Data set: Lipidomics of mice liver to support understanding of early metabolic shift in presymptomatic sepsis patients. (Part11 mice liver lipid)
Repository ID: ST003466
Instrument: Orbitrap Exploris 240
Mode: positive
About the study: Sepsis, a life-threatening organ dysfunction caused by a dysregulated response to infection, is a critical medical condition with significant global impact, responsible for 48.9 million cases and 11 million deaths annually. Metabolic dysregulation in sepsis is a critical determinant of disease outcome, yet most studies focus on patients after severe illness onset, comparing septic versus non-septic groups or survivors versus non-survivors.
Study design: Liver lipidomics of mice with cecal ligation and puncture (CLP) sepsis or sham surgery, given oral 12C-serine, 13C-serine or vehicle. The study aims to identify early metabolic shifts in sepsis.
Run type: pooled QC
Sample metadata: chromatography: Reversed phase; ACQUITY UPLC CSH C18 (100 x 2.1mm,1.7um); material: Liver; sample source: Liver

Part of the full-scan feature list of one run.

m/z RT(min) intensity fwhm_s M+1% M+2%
972.257 6.89 3.8e5 6 - -
1221.200 6.90 3.4e5 5 80 72
788.233 6.91 5.3e5 7 69 -
732.244 6.91 3.8e5 9 - -
760.201 6.92 2.5e6 7 61 54
731.246 6.92 4.6e5 12 - -
1000.268 6.94 1.3e6 9 88 91
875.179 6.95 5.1e5 6 79 75
738.647 6.97 4.1e6 8 50 13
794.568 6.97 6.8e5 7 56 -
730.244 6.97 5.9e5 22 - -
988.547 6.97 5.8e5 7 41 -
1016.541 6.97 5.2e5 7 46 -
967.282 6.97 3.8e5 8 - -
986.216 6.98 2.9e6 12 92 88
764.522 6.98 9.0e5 8 - -
1014.246 6.98 8.3e5 9 82 77
1042.278 6.98 8.2e5 11 97 86
938.252 6.98 6.0e5 9 72 -
435.770 6.98 4.8e5 9 63 -
1004.265 6.98 4.2e5 8 - -
966.279 6.98 3.7e5 9 - -
870.541 6.99 2.8e6 7 55 25
1076.286 6.99 6.8e5 13 - -
890.637 6.99 4.5e5 7 81 -
790.539 6.99 4.1e5 9 - -
939.544 6.99 3.4e5 8 - -
1045.278 7.00 5.2e5 10 - -
984.526 7.00 4.5e5 9 50 -
858.526 7.01 9.7e5 8 - -
916.537 7.01 8.7e5 10 52 -
922.555 7.01 6.7e5 9 - -
792.592 7.01 5.8e5 7 59 -
874.491 7.01 4.9e5 8 57 -
300.145 7.01 4.7e5 22 - -
686.219 7.02 4.1e6 10 70 53
879.285 7.02 1.1e6 22 63 39
752.522 7.02 4.9e5 10 47 -
371.241 7.02 4.5e5 14 - -
820.169 7.02 4.1e5 10 78 -
878.284 7.03 9.7e5 21 - -
906.315 7.03 7.5e5 15 79 -
690.217 7.03 4.2e5 10 45 -
894.298 7.03 3.8e5 14 41 -
714.508 7.04 5.5e5 9 51 -
893.300 7.04 3.6e5 13 - -
780.229 7.05 4.0e5 18 - -
689.218 7.06 9.6e5 10 - -
805.264 7.07 4.3e5 13 - -
1060.233 7.07 4.3e5 7 - -
747.188 7.09 7.2e5 8 69 -
804.266 7.09 4.9e5 14 - -
1062.229 7.10 5.0e5 11 52 -
970.186 7.11 3.9e5 5 - -
282.905 7.11 3.8e5 10 - -
729.236 7.12 4.8e5 5 - -
356.070 7.12 4.4e5 6 - -
288.922 7.12 3.6e5 12 - -
389.397 7.12 3.4e5 22 - -
759.278 7.13 8.6e5 5 - -
770.277 7.13 5.8e5 7 - -
749.215 7.13 5.2e5 5 59 -
360.362 7.13 5.1e5 24 - -
223.063 7.13 5.0e5 7 - -
285.010 7.13 4.5e5 6 - -
297.083 7.13 4.5e5 9 - -
761.272 7.13 3.4e5 5 - -
745.192 7.14 1.7e6 5 - -
765.192 7.14 1.7e6 7 60 61
429.089 7.14 1.5e6 7 38 20
771.275 7.14 1.4e6 6 - -
359.029 7.14 1.4e6 7 - -
865.233 7.14 1.2e6 5 - -
651.145 7.14 6.7e5 7 65 45
892.261 7.14 6.0e5 4 73 -
684.204 7.14 4.5e5 5 - -
388.394 7.15 1.1e6 78 - -
268.979 7.15 5.0e5 6 - -
857.130 7.15 4.0e5 4 - -
816.508 7.15 3.4e5 5 - -
786.310 7.16 3.8e6 7 70 51
745.172 7.16 1.9e6 7 - -
746.171 7.16 1.7e6 6 - -
864.232 7.16 1.3e6 8 - -
758.277 7.16 1.2e6 6 - -
224.128 7.16 1.1e6 65 - -
299.062 7.16 1.0e6 8 - -
785.285 7.16 9.7e5 7 - -
818.279 7.16 6.8e5 22 - -
820.280 7.16 4.6e5 12 - -
570.458 7.16 3.9e5 7 - -
790.248 7.17 4.4e6 7 74 64
355.070 7.17 1.4e6 8 - -
445.120 7.17 1.1e6 8 33 -
816.264 7.17 9.3e5 3 59 -
866.226 7.17 9.0e5 7 - -
836.199 7.18 2.8e6 8 67 64
894.257 7.18 4.3e5 7 - -
372.102 7.18 3.5e5 7 - -
792.552 7.19 2.7e6 6 - -
